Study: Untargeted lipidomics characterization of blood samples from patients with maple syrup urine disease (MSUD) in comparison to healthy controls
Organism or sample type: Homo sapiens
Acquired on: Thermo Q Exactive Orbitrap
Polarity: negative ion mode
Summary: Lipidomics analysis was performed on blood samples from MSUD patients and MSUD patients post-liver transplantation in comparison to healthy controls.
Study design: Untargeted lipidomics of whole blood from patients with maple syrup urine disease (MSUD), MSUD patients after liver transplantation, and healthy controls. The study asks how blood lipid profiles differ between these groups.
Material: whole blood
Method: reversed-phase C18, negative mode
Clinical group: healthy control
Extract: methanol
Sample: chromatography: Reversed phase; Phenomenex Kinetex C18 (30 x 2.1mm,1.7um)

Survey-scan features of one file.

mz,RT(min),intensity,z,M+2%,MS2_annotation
309.2799,2.72,2.3e6,1,-,
772.5134,2.72,1.1e6,1,-,C41H75NO10P-
525.0040,2.72,9.7e5,1,97,
562.9591,2.72,4.4e5,1,-,
417.3223,2.73,1.1e6,1,-,
158.9744,2.73,1.1e6,-,-,
814.5241,2.73,1.0e6,1,-,
770.4981,2.73,6.1e5,1,-,
523.0069,2.73,4.4e5,1,-,
872.5661,2.73,3.3e5,1,-,
468.2387,2.75,3.5e5,2,-,
850.5242,2.75,2.8e5,1,-,
560.9621,2.76,7.4e5,1,-,
824.5087,2.76,6.5e5,1,-,C44H75NO11P-
796.5139,2.76,6.3e5,1,-,
543.0138,2.76,4.2e5,1,38,
456.2390,2.76,3.7e5,2,-,
594.9234,2.76,2.8e5,1,75,
826.5245,2.78,1.3e6,1,22,C44H77NO11P-
141.0156,2.78,8.2e5,-,-,
539.0198,2.79,8.9e5,1,95,
397.3324,2.79,7.8e5,1,-,
574.9779,2.79,7.8e5,1,66,
572.9810,2.79,7.0e5,1,-,
297.2798,2.79,5.2e5,1,-,
505.0590,2.79,4.8e5,1,-,
481.2468,2.79,3.1e5,2,-,
311.2957,2.79,3.1e5,-,-,
503.0619,2.79,2.7e5,1,-,
798.5293,2.80,8.3e5,1,28,
901.6655,2.80,4.9e5,1,18,
537.0228,2.80,3.7e5,1,-,
608.9392,2.81,3.7e5,1,78,
606.9423,2.81,2.9e5,-,-,
1141.0913,2.83,2.6e6,1,8,
876.5975,2.83,2.6e6,1,16,C44H84NO10P [M+CH3COO]-
832.5712,2.83,2.4e6,1,-,
607.4219,2.83,9.0e5,1,-,
1144.0645,2.83,6.3e5,1,-,
1127.0750,2.83,4.3e5,-,-,
507.0555,2.83,3.7e5,1,44,
1241.0521,2.83,3.5e5,1,-,
830.5559,2.83,1.6e6,1,-,C44H81NO11P-
635.0735,2.83,3.4e5,-,-,
705.5194,2.86,1.5e6,1,11,
854.4983,2.86,1.2e6,1,-,
757.9158,2.86,5.2e5,2,-,
856.5710,2.86,4.4e5,1,-,
375.2937,2.86,4.0e5,1,-,
557.4576,2.86,3.5e5,1,-,
411.3481,2.86,3.4e5,1,-,
1151.7061,2.87,1.8e6,1,25,
329.2882,2.87,6.5e5,1,-,
858.5864,2.87,5.1e5,1,-,
728.4876,2.87,2.8e5,1,-,
482.2546,2.88,2.0e6,2,-,
794.5096,2.88,1.2e6,1,-,
830.4984,2.88,1.1e6,1,-,C46H74NO10P [M-H]-
756.5185,2.88,5.5e5,1,-,
965.5165,2.88,4.7e5,1,18,
730.5034,2.88,4.3e5,1,-,
389.3094,2.89,5.6e6,1,3,
311.2957,2.89,4.4e6,1,2,
731.5351,2.89,1.5e6,-,-,
754.5032,2.89,6.8e5,1,-,
470.2543,2.89,3.0e5,2,-,
824.5084,2.89,2.8e5,1,-,
679.3173,2.91,1.0e6,1,-,
778.5146,2.91,7.5e5,1,69,
396.3483,2.92,8.8e5,1,-,
834.5842,2.92,7.5e5,1,13,
337.3114,2.92,4.3e5,1,-,C22H41O2-
806.4986,2.93,1.1e6,1,-,C44H74NO10P [M-H]-
719.5349,2.93,7.7e5,1,11,
857.5188,2.95,4.8e6,1,-,
459.3271,2.95,3.2e6,1,5,
635.4532,2.95,5.4e5,1,-,
732.5172,2.95,4.5e5,1,-,
777.5769,2.95,4.2e5,1,-,
833.5187,2.96,5.5e6,-,-,PI 34:2; C43H79O13P [M-H]-
782.4986,2.96,2.3e6,1,-,C42H74NO10P [M-H]-
832.5140,2.96,2.0e6,-,-,
860.6019,2.96,7.9e5,1,-,
883.5346,2.97,2.3e6,1,-,PI 38:5; C47H81O13P [M-H]-
580.3394,2.97,7.6e5,1,-,
425.3639,2.97,6.7e5,1,-,
758.5335,2.97,2.8e5,1,12,
859.5334,2.98,2.1e6,1,-,
808.5139,2.99,1.2e7,1,-,
461.3636,2.99,5.0e5,1,-,
830.4958,2.99,3.4e5,1,-,
1179.7370,2.99,3.0e5,1,-,
784.5133,2.99,1.2e6,1,-,
1123.0799,2.99,4.6e5,1,-,
733.5505,3.01,2.4e7,1,11,
796.5138,3.01,9.7e5,1,-,
659.5122,3.01,8.3e5,1,-,
719.4662,3.01,5.8e5,1,-,
719.5345,3.01,5.0e5,1,-,
815.5540,3.01,4.9e5,1,-,
